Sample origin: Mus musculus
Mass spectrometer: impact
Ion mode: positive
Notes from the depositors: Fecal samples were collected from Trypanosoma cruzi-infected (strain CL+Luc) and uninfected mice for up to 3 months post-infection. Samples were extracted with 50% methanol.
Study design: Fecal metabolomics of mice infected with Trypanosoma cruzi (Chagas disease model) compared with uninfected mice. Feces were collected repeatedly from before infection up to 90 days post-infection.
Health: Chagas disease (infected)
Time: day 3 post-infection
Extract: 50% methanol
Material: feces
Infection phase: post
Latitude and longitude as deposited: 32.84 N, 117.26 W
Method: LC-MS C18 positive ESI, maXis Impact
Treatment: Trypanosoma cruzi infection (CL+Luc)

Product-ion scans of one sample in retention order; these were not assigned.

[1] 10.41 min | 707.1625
117.0945/999
157.1249/672
175.1354/596
233.1770/472
389.2572/545
419.2582/464
433.2749/413
447.2932/534
453.2943/423
467.3148/407
482.3170/573
505.3338/501
563.3786/400
621.4122/441
679.4513/464
703.4761/504
704.4706/500
705.4914/818

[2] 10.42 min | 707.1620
87.0470/574
99.0833/496
108.0896/562
117.0938/999
157.1254/636
175.1352/782
233.1757/531
389.2497/588
395.2516/436
417.2636/426
447.2904/453
449.2728/430
482.3100/425
505.3353/637
540.3588/506
563.3710/425
658.4470/526
705.4980/529

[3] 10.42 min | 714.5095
117.0937/370
175.1355/415
389.2517/400
409.2668/372
432.2712/442
447.2944/467
461.2905/698
468.3025/355
490.3146/409
658.1122/981
658.4448/999
658.7832/795
659.1145/376
692.4622/361
710.9772/506
711.2302/423
711.4736/512
712.4732/357

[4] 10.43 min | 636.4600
117.0941/808
233.1781/475
375.2353/511
380.2482/586
389.2506/612
402.2622/714
409.2677/641
431.2822/997
433.2777/779
438.2870/596
447.2923/811
460.3014/999
460.8010/492
467.3127/483
489.3228/782
491.3181/657
505.3347/561
518.3460/479

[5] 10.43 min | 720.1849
117.0943/216
175.1351/124
389.2515/125
409.2664/114
438.2879/95
447.2915/128
461.2908/115
505.3345/133
519.3295/125
548.3531/95
563.3752/109
621.4124/105
679.4562/100
716.4747/775
716.8093/999
717.1461/772
717.4785/330
717.8157/117

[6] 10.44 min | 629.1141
87.0472/193
108.0892/355
115.0795/150
117.0945/393
157.1245/297
166.1305/161
175.1347/277
233.1756/172
313.1973/169
389.2513/365
409.2663/187
438.2874/139
447.2926/417
505.3345/301
563.3746/325
609.4139/166
621.4180/394
627.4103/999

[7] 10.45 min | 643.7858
117.0936/488
175.1358/311
380.2454/345
389.2480/568
402.2583/290
431.2795/398
433.2775/288
447.2936/506
491.3161/294
505.3352/549
563.3746/426
621.4125/400
640.9330/780
641.1835/999
641.4354/864
641.6859/457
641.9269/554
642.1702/448

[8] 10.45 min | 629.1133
99.0843/200
108.0891/205
115.0792/176
117.0935/430
157.1270/262
175.1360/319
313.1996/251
380.2464/190
389.2499/337
438.2891/204
447.2918/494
467.3112/279
496.3238/209
505.3378/334
525.3514/174
563.3746/385
621.4141/304
627.4142/999

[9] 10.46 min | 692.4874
108.0886/357
117.0942/542
137.1100/274
157.1255/351
175.1352/550
233.1782/303
388.2454/257
447.2959/519
505.3357/407
563.3702/252
651.4263/258
672.7866/277
679.4645/365
688.7164/333
688.9679/999
689.2168/580
689.4644/899
689.7136/305

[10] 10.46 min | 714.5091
117.0947/483
175.1347/375
374.2257/459
409.2675/335
432.2711/449
447.2903/540
461.2941/450
490.3146/547
658.1127/375
692.1356/999
692.4694/990
692.8045/780
693.1336/325
710.9761/575
711.2296/454
711.4714/441
712.1375/426
712.4677/413

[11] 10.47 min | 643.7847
117.0940/303
375.2394/308
389.2514/370
431.2797/315
447.2956/517
460.3006/249
489.3232/249
491.3201/233
505.3353/228
563.3757/322
607.4060/325
621.4247/311
640.9369/654
641.1870/715
641.4354/707
641.6907/426
641.9272/746
642.1782/999

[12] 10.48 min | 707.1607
117.0947/999
175.1360/536
381.2401/532
389.2516/661
391.2332/583
409.2687/830
438.2921/748
439.2805/755
447.2940/850
467.3123/564
468.3021/832
497.3266/670
505.3365/735
526.3439/590
563.3783/730
621.4187/688
623.3994/532
679.4611/623

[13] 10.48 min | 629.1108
115.0794/338
117.0941/759
175.1361/507
233.1785/373
313.2021/357
371.2431/346
380.2466/409
389.2527/961
409.2712/432
438.2892/519
447.2940/999
467.3132/570
496.3323/349
505.3372/897
525.3528/351
563.3781/626
621.4203/865
627.4135/804

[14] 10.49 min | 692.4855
99.0852/451
115.0787/409
117.0945/715
175.1353/614
233.1792/441
389.2545/626
417.2676/520
438.2901/411
446.2850/562
447.2969/604
467.3125/549
475.3102/501
505.3392/701
563.3827/584
679.4636/412
688.9669/999
689.2236/691
689.4666/636

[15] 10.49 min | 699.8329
117.0954/571
380.2508/629
381.2415/664
389.2545/544
409.2700/537
410.2605/866
439.2802/999
447.2945/766
449.2740/523
467.3069/567
468.3032/891
497.3223/765
526.3439/637
584.3830/571
643.4384/613
643.7714/720
677.4589/521
697.4579/603

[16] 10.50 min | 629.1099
117.0938/466
175.1348/323
186.1268/349
313.2018/294
371.2462/278
380.2488/384
389.2515/672
409.2708/389
438.2897/515
447.2935/999
467.3118/345
496.3319/334
505.3354/672
563.3768/643
621.4195/768
627.4156/388

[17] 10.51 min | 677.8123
99.0846/176
108.0894/201
115.0787/188
117.0937/255
157.1252/158
175.1367/177
389.2524/165
419.2631/128
447.2924/217
505.3362/168
563.3754/178
621.4150/150
651.4304/125
674.9458/697
675.1962/999
675.4478/993
675.6965/484
675.9475/214

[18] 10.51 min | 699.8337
117.0947/582
380.2456/505
389.2513/666
409.2675/492
410.2606/773
438.2912/617
439.2776/919
447.2933/628
468.2992/564
496.3304/496
497.3203/735
505.3337/488
643.4444/571
643.7757/593
677.4604/816
677.7957/999
678.1315/567
697.4661/848

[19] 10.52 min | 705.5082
117.0942/247
175.1361/173
389.2491/226
409.2679/184
438.2864/217
447.2933/282
468.3006/201
497.3253/222
505.3340/217
526.3427/202
555.3621/201
621.4197/169
679.4594/241
701.8005/801
702.1396/999
702.4714/877
702.8061/274
703.1454/184

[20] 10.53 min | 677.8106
108.0885/221
115.0787/205
117.0937/603
175.1353/282
186.1265/208
233.1770/192
389.2527/305
419.2587/235
447.2952/392
505.3317/242
563.3748/265
621.4207/218
651.4304/224
674.9409/670
675.1953/999
675.4463/838
675.6962/585
675.9481/219

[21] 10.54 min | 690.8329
117.0948/283
175.1360/204
389.2510/255
417.2662/195
447.2914/315
475.3059/216
505.3327/263
563.3749/308
621.4142/263
679.4620/195
687.1240/286
687.4585/548
687.7963/479
688.1313/190
688.4653/752
688.7175/999
688.9642/793
689.2141/387

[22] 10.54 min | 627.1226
117.0942/387
157.1066/295
175.1346/330
186.1275/322
371.2390/345
380.2462/384
389.2511/698
409.2669/562
438.2897/436
438.7940/330
447.2941/999
467.3097/572
496.3334/290
496.8323/338
505.3354/757
525.3504/286
563.3764/653
621.4149/657

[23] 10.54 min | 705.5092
117.0933/266
389.2517/270
409.2713/266
410.2597/203
439.2768/215
447.2906/284
449.2715/230
505.3356/263
563.3764/234
621.4193/301
677.4498/187
677.7932/197
679.4551/251
701.7983/917
702.1339/999
702.4709/925
702.8054/308
703.1453/206

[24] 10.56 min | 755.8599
99.0849/685
117.0934/988
157.1249/749
175.1374/999
395.2574/608
403.2540/763
424.2750/777
439.2784/624
505.3334/749
677.4554/908
677.7871/785
678.1374/597
706.8125/749
707.1539/763
709.4759/663
739.4852/602
740.8398/719
753.5062/802

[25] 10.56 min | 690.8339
117.0942/192
417.2689/188
446.2874/243
447.2911/267
475.3111/198
504.3258/198
505.3375/214
563.3771/235
621.4155/228
679.4599/198
687.1299/405
687.4611/643
687.7986/491
688.1291/213
688.4667/630
688.7180/999
688.9687/771
689.2155/507

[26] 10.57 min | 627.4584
175.1367/449
331.2108/331
351.2283/353
371.2435/307
380.2461/508
389.2506/944
409.2685/809
438.2892/740
447.2945/999
467.3099/362
496.3305/427
496.8363/355
505.3358/955
506.3403/299
563.3762/890
621.4211/918
622.4250/355
624.4294/374

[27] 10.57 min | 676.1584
117.0944/891
175.1348/544
389.2518/802
409.2668/627
419.2627/664
438.2881/607
447.2939/811
453.2936/725
477.3012/565
482.3161/667
505.3333/677
511.3396/550
563.3774/966
621.4190/930
651.4258/567
672.7888/768
673.1224/999
673.4568/578

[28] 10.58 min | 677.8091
175.1349/566
380.2474/573
389.2545/918
395.2499/561
409.2682/707
419.2627/623
424.2724/732
438.2924/726
447.2944/931
453.2922/780
467.3090/546
482.3122/582
505.3333/705
563.3788/580
621.4184/758
674.9410/734
675.1920/979
675.4474/999

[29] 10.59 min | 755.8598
99.0841/561
117.0943/722
157.1257/528
373.2415/500
389.2501/589
396.2421/571
425.2657/633
438.2923/483
461.2929/673
505.3359/538
541.3425/653
599.3907/551
621.4139/497
677.4630/622
677.7915/528
679.4592/501
740.8365/761
741.1740/999

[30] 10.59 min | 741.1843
99.0856/626
117.0945/972
175.1374/898
233.1783/635
389.2555/645
424.2769/754
446.2852/656
447.2966/816
453.2924/672
482.3134/622
505.3372/606
621.4233/754
679.4567/622
692.4693/686
737.4990/802
738.5096/999
739.2466/638
739.5022/697

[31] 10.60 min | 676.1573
117.0953/594
175.1363/530
371.2413/533
389.2527/824
395.2543/588
409.2671/798
419.2643/566
424.2737/845
438.2914/550
447.2909/999
453.2958/663
482.3145/590
496.3335/577
505.3344/869
563.3742/704
593.3870/602
621.4205/980
672.7891/571

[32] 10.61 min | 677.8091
117.0952/920
389.2549/711
395.2552/651
419.2672/626
424.2749/821
438.2874/665
447.2944/999
453.2957/958
467.3108/655
482.3178/711
505.3359/871
511.3385/637
563.3756/876
621.4199/711
651.4291/741
674.9472/733
675.1942/917
675.4544/874

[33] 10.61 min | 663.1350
115.0799/483
117.0941/688
157.1270/541
175.1358/683
342.2231/399
375.2388/524
380.2488/604
389.2542/454
409.2693/600
431.2864/549
438.2930/638
447.2950/999
460.3024/527
489.3249/543
496.3316/426
505.3362/746
563.3776/539
621.4209/637

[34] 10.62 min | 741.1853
117.0949/999
151.0902/630
157.1259/816
175.1346/693
313.2026/556
409.2686/731
432.2674/530
447.2944/623
461.2931/592
490.3196/762
497.3271/545
563.3815/521
726.4968/879
737.5003/796
738.4980/664
739.2603/599
739.4799/603

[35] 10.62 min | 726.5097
117.0947/868
157.1258/538
175.1354/727
389.2521/592
417.2686/540
439.2816/538
447.2940/653
482.3211/705
505.3322/851
563.3806/603
677.4635/727
677.7994/949
679.4616/548
707.1512/581
709.4713/618
722.8344/553
723.4797/903
724.9890/999

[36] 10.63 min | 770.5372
115.0806/388
117.0969/483
438.2915/412
447.2849/414
505.3283/576
563.3734/423
621.4183/449
679.4561/511
692.1415/371
711.4769/539
711.8199/651
726.4897/507
737.5015/449
740.8336/999
741.1769/753
755.5049/731
755.8463/481
756.1839/516

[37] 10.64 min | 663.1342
117.0947/716
175.1356/543
373.2451/539
375.2387/428
380.2475/560
389.2508/710
402.2607/571
409.2705/473
431.2833/431
433.2804/592
438.2903/551
447.2951/999
460.3024/570
489.3262/460
491.3210/562
505.3369/705
563.3760/518
621.4193/547

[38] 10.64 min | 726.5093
117.0946/999
157.1266/666
175.1354/687
389.2568/651
395.2514/635
433.2776/646
438.2899/635
439.2781/659
447.2929/958
468.2974/624
482.3127/646
525.3520/655
677.7937/922
679.4692/735
709.4782/651
711.4910/728
724.5018/964
724.9836/826

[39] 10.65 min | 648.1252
117.0938/720
137.1120/535
175.1372/612
233.1770/416
331.2122/365
380.2513/524
389.2529/927
409.2724/481
438.2912/521
447.2965/999
467.3125/565
496.3333/570
505.3331/503
563.3856/449
621.4213/619
628.7621/535
629.1002/612
629.4305/397

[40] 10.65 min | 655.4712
117.0955/447
351.2258/307
380.2487/381
389.2532/360
402.2587/320
409.2715/503
431.2853/554
433.2814/313
438.2888/300
447.2939/382
460.3036/596
467.3116/514
489.3221/393
496.3314/336
652.9337/801
653.1840/999
653.4346/976
653.6859/399

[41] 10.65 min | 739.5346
117.0950/152
389.2511/241
432.2714/198
438.2885/155
447.2950/141
490.3159/230
563.3802/148
621.4227/180
679.4694/164
735.8267/832
736.0027/179
736.1617/922
736.2441/231
736.4980/999
736.7347/159
736.8333/385
737.1705/145
737.4973/269

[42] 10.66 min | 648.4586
108.0892/386
115.0796/453
117.0942/471
157.1252/509
175.1348/557
380.2498/362
389.2523/699
409.2694/524
438.2888/487
447.2951/933
467.3154/740
496.3345/427
505.3374/979
525.3541/415
563.3773/999
621.4223/754
628.7677/400
629.0928/427

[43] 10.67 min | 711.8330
108.0894/440
117.0958/999
157.1250/390
175.1361/341
380.2506/437
389.2539/394
402.2606/358
409.2736/422
447.2978/786
504.3279/403
662.7895/546
663.1240/419
663.4529/391
679.4573/387
692.1285/601
692.4716/553
692.8049/587
709.4799/484

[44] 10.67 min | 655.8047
117.0949/471
175.1353/455
373.2409/428
375.2367/583
380.2488/533
389.2532/632
402.2619/755
409.2699/822
431.2820/884
433.2814/593
447.2959/694
460.3040/916
467.3112/568
489.3257/536
652.9318/860
653.1855/833
653.4341/999
653.6778/529

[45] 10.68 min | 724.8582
115.0789/111
117.0951/172
175.1361/133
409.2717/154
447.2992/162
449.2726/111
468.3046/145
505.3372/128
526.3375/115
563.3760/133
621.4136/127
679.4616/152
721.1541/505
721.4849/999
721.8209/714
722.1566/391
722.4869/257
722.9791/116

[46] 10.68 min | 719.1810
117.0937/358
380.2501/295
381.2389/260
389.2522/263
409.2708/349
410.2585/414
439.2824/461
447.2941/385
468.2990/304
497.3238/385
526.3446/254
555.3637/285
662.7856/999
663.1208/997
663.4560/623
663.7901/481
697.1476/266
717.1393/274

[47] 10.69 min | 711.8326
87.0485/563
117.0937/648
157.1265/588
389.2527/587
409.2709/551
417.2621/495
438.2910/551
446.2838/659
447.2944/999
475.3076/785
475.8117/563
505.3368/536
533.3447/580
621.4208/657
663.1274/504
667.6965/492
679.4589/895
709.4771/500

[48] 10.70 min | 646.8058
117.0941/661
175.1364/490
186.1263/351
331.2079/350
380.2462/427
389.2541/972
409.2705/681
438.2889/928
447.2953/999
467.3105/709
496.3324/378
505.3347/767
563.3771/838
621.4228/876
643.4343/668
643.7743/984
644.1093/572
644.4434/431

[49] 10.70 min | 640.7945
117.0940/298
175.1367/318
313.2029/305
351.2275/356
380.2495/593
380.7488/292
389.2536/732
409.2688/999
409.7699/360
438.2891/777
438.7922/493
447.2930/664
467.3102/713
467.8132/387
496.3344/587
496.8344/364
505.3342/454
525.3513/417

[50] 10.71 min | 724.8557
117.0938/153
381.2400/167
389.2504/202
409.2715/161
439.2816/261
447.2994/268
468.3056/190
497.3237/241
505.3368/167
526.3437/178
555.3654/167
563.3726/176
679.4600/226
721.1500/858
721.4844/999
721.8203/674
722.1584/291
722.4841/165

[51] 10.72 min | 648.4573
117.0941/479
331.2129/407
380.2492/518
389.2507/947
409.2702/726
438.2880/877
447.2940/999
467.3087/601
496.3318/567
505.3333/964
525.3536/415
563.3764/721
564.3823/401
621.4173/921
645.4274/661
645.6765/826
645.9265/831

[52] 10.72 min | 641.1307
117.0939/574
175.1347/391
313.1991/408
331.2095/365
351.2278/366
371.2417/334
380.2480/715
389.2539/658
409.2685/842
409.7726/362
438.2892/999
438.7916/388
447.2936/835
467.3093/744
467.8098/366
496.3329/608
505.3374/446
525.3558/425

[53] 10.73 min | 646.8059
117.0935/447
175.1352/354
186.1257/303
351.2272/288
380.2457/426
389.2521/635
409.2664/545
438.2925/665
438.7914/332
447.2932/999
467.3100/655
496.3311/431
505.3345/750
525.3482/367
563.3766/668
621.4182/738
622.4255/301
643.7726/385

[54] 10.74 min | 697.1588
115.0793/519
117.0935/999
175.1346/780
389.2549/624
419.2687/498
447.2965/558
453.2938/514
467.3123/609
482.3175/811
505.3275/496
511.3373/570
525.3561/674
621.4177/837
648.4446/517
648.7785/522
677.4589/989
677.8036/646
679.4606/679

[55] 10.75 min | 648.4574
117.0940/273
380.2456/255
389.2519/437
409.2681/432
438.2885/473
447.2931/542
467.3093/418
467.8083/231
496.3309/297
505.3347/445
525.3517/237
563.3785/534
621.4176/474
645.4272/744
645.6763/999
645.9288/718
646.1823/382
646.4277/239

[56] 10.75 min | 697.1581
117.0939/923
175.1365/702
389.2532/807
395.2523/778
409.2688/725
419.2608/754
424.2716/663
438.2878/835
447.2902/945
453.2978/999
482.3117/601
505.3342/742
563.3789/739
648.4405/646
648.7783/677
677.4594/660
678.4484/707
679.4562/727

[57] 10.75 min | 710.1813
117.0937/376
389.2498/345
409.2698/407
417.2653/380
438.2879/283
446.2862/342
447.2924/340
475.3087/472
504.3295/276
505.3336/294
563.3787/324
621.4206/386
679.4628/381
695.4529/301
706.4735/562
706.8105/999
707.1409/761
707.4725/390

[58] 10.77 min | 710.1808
117.0942/264
380.2453/223
389.2526/274
409.2686/311
417.2635/339
446.2858/369
447.2904/327
467.3110/260
475.3027/214
496.3335/225
504.3269/373
505.3292/216
621.4210/278
679.4595/349
706.4727/567
706.8067/999
707.1434/799
707.4725/305

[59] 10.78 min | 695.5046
366.2325/429
389.2495/541
409.2679/661
424.2733/750
447.2930/487
453.2902/460
467.3091/427
477.3026/429
482.3142/598
505.3311/608
511.3351/603
540.3585/476
563.3724/521
621.4146/563
679.4570/709
692.1323/743
692.4697/999
692.8060/642

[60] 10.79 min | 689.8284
117.0938/629
313.2017/674
361.2211/632
389.2538/683
395.2526/921
395.7519/600
409.2690/644
419.2626/686
424.2733/891
438.2885/936
453.2953/999
453.7959/592
467.3104/774
482.3145/968
496.3317/776
511.3348/963
648.1072/605
648.4393/971
